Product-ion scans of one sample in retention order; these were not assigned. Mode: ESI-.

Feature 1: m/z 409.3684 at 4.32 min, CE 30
{{61.989, 1000},{57.994, 674},{226.012, 596}}

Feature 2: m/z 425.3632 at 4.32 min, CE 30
{{425.368, 1000},{100.047, 162},{68.285, 158},{79.422, 156},{122.778, 155},{117.682, 152},{67.123, 136}}

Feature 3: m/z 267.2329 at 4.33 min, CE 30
{{267.233, 1000},{267.158, 8},{267.308, 7},{267.293, 6}}

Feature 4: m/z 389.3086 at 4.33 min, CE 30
{{59.014, 1000},{87.009, 30},{82.379, 26},{50.776, 23},{51.841, 21},{213.590, 21},{250.596, 20}}

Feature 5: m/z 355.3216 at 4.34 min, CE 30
{{59.014, 1000},{225.152, 505},{87.009, 420},{255.237, 404},{57.893, 350},{98.126, 337}}

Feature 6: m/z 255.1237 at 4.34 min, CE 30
{{255.233, 1000},{255.202, 34},{255.161, 7},{255.304, 7}}

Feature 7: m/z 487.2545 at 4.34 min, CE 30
{{59.014, 1000},{87.008, 408},{124.848, 333},{448.407, 333},{58.943, 332},{262.854, 311}}

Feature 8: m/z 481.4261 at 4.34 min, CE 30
{{481.430, 1000},{61.988, 364},{59.014, 298},{463.415, 274},{423.386, 254},{284.267, 226},{122.088, 183}}

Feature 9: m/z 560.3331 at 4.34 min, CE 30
{{478.329, 1000},{88.909, 169},{363.346, 166},{236.880, 152},{83.086, 124}}

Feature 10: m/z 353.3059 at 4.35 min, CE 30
{{295.328, 1000},{301.698, 945},{139.077, 937},{167.935, 912},{181.928, 905},{234.890, 886}}

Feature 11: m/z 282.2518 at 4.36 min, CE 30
{{282.252, 1000},{59.014, 56},{83.050, 55},{54.026, 48},{55.074, 36}}

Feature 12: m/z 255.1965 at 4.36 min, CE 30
{{255.233, 1000},{255.202, 35},{255.304, 7},{255.162, 7},{255.287, 6}}

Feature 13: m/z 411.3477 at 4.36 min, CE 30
{{411.351, 1000},{59.014, 112},{393.338, 104},{286.835, 91},{110.979, 89},{271.171, 83},{197.090, 81}}

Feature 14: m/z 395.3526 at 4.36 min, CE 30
{{395.358, 1000},{64.083, 115},{69.253, 105},{124.556, 101}}

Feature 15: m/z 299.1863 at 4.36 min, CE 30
{{299.189, 1000},{217.004, 691},{59.014, 676},{87.009, 472},{129.957, 256}}

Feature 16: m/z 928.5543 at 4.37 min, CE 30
{{281.248, 1000},{152.997, 210},{506.322, 114},{196.852, 111},{359.796, 108},{327.238, 108},{148.970, 107}}

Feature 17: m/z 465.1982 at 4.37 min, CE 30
{{59.014, 1000},{205.161, 356},{405.284, 266},{359.924, 265},{139.089, 244},{406.086, 235}}

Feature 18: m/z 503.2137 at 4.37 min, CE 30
{{503.214, 1000},{55.913, 53},{59.014, 30},{419.120, 19},{78.007, 12}}

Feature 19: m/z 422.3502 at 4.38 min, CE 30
{{59.014, 1000}}

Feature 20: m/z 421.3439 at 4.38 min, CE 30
{{59.014, 1000},{87.009, 41},{120.001, 33},{137.174, 32}}

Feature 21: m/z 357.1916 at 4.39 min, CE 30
{{59.014, 1000},{87.009, 636},{357.195, 574},{134.138, 389},{183.804, 343},{135.992, 333},{232.897, 328},{76.948, 323}}

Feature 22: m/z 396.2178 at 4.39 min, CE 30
{{396.218, 1000},{282.342, 175},{252.165, 149},{116.065, 136},{215.166, 127},{148.068, 121}}

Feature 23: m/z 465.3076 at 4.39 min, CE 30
{{59.014, 1000},{405.287, 253},{165.066, 192},{223.135, 187}}

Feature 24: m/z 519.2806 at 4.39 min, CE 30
{{59.014, 1000},{113.061, 585},{229.281, 410},{157.030, 404},{299.926, 396},{63.961, 389},{86.097, 385}}

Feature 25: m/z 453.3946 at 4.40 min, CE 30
{{453.398, 1000},{59.014, 332},{61.989, 153},{435.384, 148},{419.789, 101},{155.126, 86}}

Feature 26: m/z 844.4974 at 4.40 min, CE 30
{{283.263, 1000},{209.966, 501},{116.144, 495},{508.138, 465},{469.195, 465},{493.939, 451}}

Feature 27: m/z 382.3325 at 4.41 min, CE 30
{{382.336, 1000},{116.071, 399},{59.014, 63},{232.015, 56}}

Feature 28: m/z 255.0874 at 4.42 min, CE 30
{{255.233, 1000},{255.202, 35},{255.162, 10},{255.288, 7},{255.302, 6}}

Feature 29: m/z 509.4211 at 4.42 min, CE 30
{{509.422, 1000},{61.988, 215},{59.014, 120},{165.579, 86},{60.607, 83},{220.649, 80},{149.529, 78},{154.684, 74}}

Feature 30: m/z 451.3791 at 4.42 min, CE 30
{{451.382, 1000},{59.014, 245},{121.029, 195},{61.989, 186},{438.752, 138},{81.957, 130},{85.099, 129}}

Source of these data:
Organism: Caenorhabditis elegans
Instrument: Thermo Orbitrap ID-X Tribrid
Medium: NGM plates with OP50, 51 mM NaCl
Genotype: wild type
Time: day 1 adult
Material: whole worms (day 1 adults)
Method: negative mode lipidomics, C18
Sample: sample source: C.Elegans tissue
Data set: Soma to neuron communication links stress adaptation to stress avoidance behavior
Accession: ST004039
